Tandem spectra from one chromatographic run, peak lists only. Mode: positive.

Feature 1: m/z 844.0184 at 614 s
785.5759 100
544.5399 61
575.4999 53
184.0733 51
523.4710 50
786.6087 46
547.4715 42
546.5519 42
826.7818 36
785.6451 31
549.5082 26
571.4890 20
599.4942 13
577.4975 13
577.5280 13
549.4651 13
827.7169 8
184.0810 7
578.5103 7
546.4604 6

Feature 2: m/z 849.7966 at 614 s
576.4986 100
551.4924 95
575.4937 88
550.4863 86
552.4966 75
577.5068 68
549.4792 57
578.5103 55
604.5259 41
574.4882 37
603.5225 37
832.7327 32
548.4722 23
602.5184 18
547.4693 7
554.5162 7
553.5020 7
573.4854 7
814.7254 6
580.5256 4
579.5215 4
264.2412 3
601.5194 3
263.2368 3
847.0394 3

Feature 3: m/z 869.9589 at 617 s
855.7151 100
811.5954 93
855.7470 79
597.4904 76
599.5081 72
572.5902 35
598.5927 32
553.5054 31
852.8444 29
811.5592 28
572.5750 23
573.5005 23
184.0692 18
597.4651 16
547.4655 15
231.1824 15
572.5564 8

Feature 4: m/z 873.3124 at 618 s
575.4999 100
599.5006 78
576.5041 48
600.5054 40
573.4863 32
856.7435 29
855.7401 23
577.5167 23
601.5167 21
574.4900 17
578.5209 13
602.5212 12
263.2374 5
838.7317 4
313.2745 3
261.2214 3
837.7287 3
337.2737 2

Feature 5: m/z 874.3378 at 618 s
576.5047 100
600.5053 72
575.5007 55
577.5099 42
601.5106 33
599.5017 28
856.7437 27
574.4899 26
857.7464 22
578.5203 19
602.5199 17
573.4862 11
579.5239 7
603.5245 6
838.7300 3
263.2375 3
839.7333 3
261.2212 2
313.2743 2

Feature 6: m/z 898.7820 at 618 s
601.5140 100
881.7521 89
599.4986 88
898.7780 74
603.5287 39
625.5156 27
575.5009 27
863.7444 16
263.2374 10
339.2895 8
895.8970 8
627.5310 8
337.2742 6
261.2217 5
265.2527 5
573.4848 3
245.2266 3
577.5137 3
525.4650 3
603.1230 3
319.2634 3
289.2526 3
617.5103 2
597.4846 2
597.5779 2

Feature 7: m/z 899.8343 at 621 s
602.5178 100
882.7556 96
600.5034 90
601.5151 75
599.5000 63
604.5350 41
626.5196 33
576.5040 28
603.5336 22
575.5005 16
625.5162 14
864.7458 14
578.5194 10
628.5345 8
896.8938 8
339.2896 6
577.5156 6
263.2371 5
598.4880 5
550.4886 4
261.2212 4
337.2738 4
340.2924 4
627.5303 3
549.4826 3
265.2520 3
264.2403 3
597.4847 2
338.2766 2
289.2523 2
574.4860 2
262.2246 2

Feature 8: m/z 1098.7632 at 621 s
904.7370 100
1098.7657 22
903.7371 19

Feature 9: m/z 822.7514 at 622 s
549.4830 100
523.4678 83
577.5139 77
822.7465 47
551.5006 47
521.4547 8
805.7227 7
605.5472 6
820.1090 4
239.2376 4
265.2533 4
211.2063 3
547.7235 3
313.2736 2

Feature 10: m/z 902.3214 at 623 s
902.3180 100
597.8616 60
613.8874 29
602.5172 7
603.5210 6
884.7626 5
604.5261 5
601.5088 5
579.5247 5
596.8562 4
598.8633 4
578.5150 4
580.5252 4
627.5226 3
628.5248 3
600.5072 3
885.7702 2
577.5106 2
614.8896 2
605.5334 2
612.8882 2
59.0634 1

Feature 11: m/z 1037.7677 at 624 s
879.7325 100
195.0371 86
955.7603 9
875.7917 9
853.7256 7
979.7451 7
116.9698 6
854.7259 6
854.7069 5
849.7656 5
855.7260 5
576.5117 4
880.7469 3
955.7189 3
931.7172 2
843.6917 2
184.0820 2
955.7869 2
955.8171 2

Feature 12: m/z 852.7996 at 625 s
578.5114 100
579.5152 84
577.5085 78
552.4966 55
553.5034 52
551.4958 47
554.5104 36
580.5287 27
576.5053 25
555.5147 20
581.5289 17
550.4894 15
575.4988 13
606.5449 10
549.4860 10
607.5463 8
603.5312 6
835.7511 5
605.5399 5
850.0566 2

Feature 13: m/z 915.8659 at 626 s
611.8778 100
59.0643 83
612.8842 82
613.8897 32
610.8719 27
912.8710 8
614.8946 3

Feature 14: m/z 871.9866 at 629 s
573.4806 100
572.5834 95
813.6384 83
575.5085 60
574.4952 53
574.5970 51
576.4974 48
549.4720 42
599.4854 42
572.5583 38
551.5015 38
599.5038 37
577.5181 36
855.7234 35
854.7250 35
313.2819 32
601.5021 25
598.4819 25
576.5225 24
574.4662 19
813.6916 17
600.5135 15
184.0878 14
575.4874 12
195.0413 11
602.5358 10
598.5825 10
250.2604 10
252.2682 6
854.8237 6
854.8608 6
598.6049 5
550.4897 5
121.1040 4

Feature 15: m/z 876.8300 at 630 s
577.5081 100
603.5224 99
602.5194 93
576.5040 90
578.5189 86
579.5222 83
575.5009 38
859.7610 37
601.5168 34
605.5380 13
604.5358 10
873.9624 7
841.7493 6
263.2371 4
264.2404 4
265.2509 4
313.2735 3
340.2908 2
266.2567 2
314.2785 2
339.2881 2

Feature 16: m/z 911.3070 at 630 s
911.3052 100
607.8509 26
608.8592 23
609.8658 19
606.8458 19
610.8736 13
611.8719 11
612.8829 5
577.5073 3
603.5212 3
602.5164 3
579.5202 3
578.5183 3
576.5021 2
575.5011 2
605.8418 2
613.8841 2
601.5131 1
908.3676 1
613.9113 1
614.9215 1
605.5373 1

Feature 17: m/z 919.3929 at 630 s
614.8916 100
613.8885 73
615.8973 11
612.8834 7

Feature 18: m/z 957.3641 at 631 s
957.3619 100
59.0637 7
100.1135 2

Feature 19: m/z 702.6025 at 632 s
381.3518 100
383.3654 64
702.6104 53
369.3499 45
147.1177 6
257.2304 5
217.1944 5
287.2734 5
243.2124 5
175.1487 5
685.5866 5
229.1931 5
380.1364 5
189.1642 5
161.1292 4
201.1626 4
297.2622 4
215.1774 3
133.1002 3
325.2946 3
163.1454 3
285.2639 3
135.1143 3
259.2383 3
121.1005 2
205.1888 2
149.1342 2
255.2078 2
283.2522 2

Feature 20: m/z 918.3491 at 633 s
613.8871 100
918.3441 94
614.8942 21
612.8826 20
611.8896 3

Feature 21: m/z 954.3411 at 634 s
954.3448 100
654.5493 45
936.7997 28
604.5334 27
653.5446 21
603.5268 15
760.5826 15
655.5558 14
937.8095 11
656.5721 10
630.5496 9
680.5612 8
628.5327 7
59.0624 7
578.5209 6
918.8229 6
601.5237 5
936.8397 5
607.5637 5
605.5439 5
627.5200 5
602.5114 4
576.5149 4
919.8240 4
606.5466 4
656.5510 4
575.5017 4
315.2660 4
631.5535 3
577.5131 3
937.7753 3
339.2875 3
626.5063 3
625.5237 2
657.5672 2
629.5472 2

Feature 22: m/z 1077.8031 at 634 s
195.0359 100
1077.7961 95
116.9678 5
883.7543 4

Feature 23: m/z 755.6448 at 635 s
755.6393 100
59.0644 15
696.5652 10
538.4935 4
227.1249 3

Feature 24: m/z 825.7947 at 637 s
552.5040 100
551.5000 49
524.4712 7
580.5334 7
523.4704 4
579.5304 3

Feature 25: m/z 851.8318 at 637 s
578.5178 100
552.5024 77
577.5146 72
551.4996 58
550.4890 8
834.7548 6
606.5506 5
849.0458 4
580.5319 4
549.4838 4
239.2371 3
576.6595 2
265.2525 2
579.5295 2

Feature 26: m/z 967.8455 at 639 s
967.8344 100
882.7522 16
59.0633 6
653.5473 1
964.7957 1
907.7693 1

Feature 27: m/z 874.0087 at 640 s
576.5055 100
600.5045 69
575.4998 65
577.5225 32
856.7265 31
601.5152 31
602.5110 27
574.5947 26
856.7587 25
573.4937 25
551.5019 22
578.5206 18
599.4940 16
574.4975 15
574.5733 14
576.6127 14
838.7272 13
800.7101 11
574.6203 11
313.2638 10
599.5185 9
252.2669 8
856.8130 7
552.5026 7
263.2425 6
591.5316 6
577.5575 6
856.8390 6
184.0706 5
578.5423 3
574.4694 3

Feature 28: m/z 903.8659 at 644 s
604.5346 100
603.5319 62
602.5202 33
606.5503 31
601.5163 17
605.5481 16
886.7889 13
630.5509 11
578.5194 6
629.5469 5
576.5049 4
577.5163 3
900.9122 3

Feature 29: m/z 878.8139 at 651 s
605.5460 100
577.5149 94
579.5298 92
878.8099 77
551.5009 9
861.7864 5
875.9872 5
578.5212 4
265.2520 3
239.2361 2
604.5363 2
607.5615 2

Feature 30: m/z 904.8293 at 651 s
605.5457 100
603.5306 79
904.8259 76
631.5629 46
577.5159 41
607.5598 14
887.8022 13
901.9248 5
265.2520 5
575.5009 4
579.5302 2
339.2880 2
604.5390 2

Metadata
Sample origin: Homo sapiens
Run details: clinical group: healthy control; material: fasted plasma; method: positive mode QTOF
Study: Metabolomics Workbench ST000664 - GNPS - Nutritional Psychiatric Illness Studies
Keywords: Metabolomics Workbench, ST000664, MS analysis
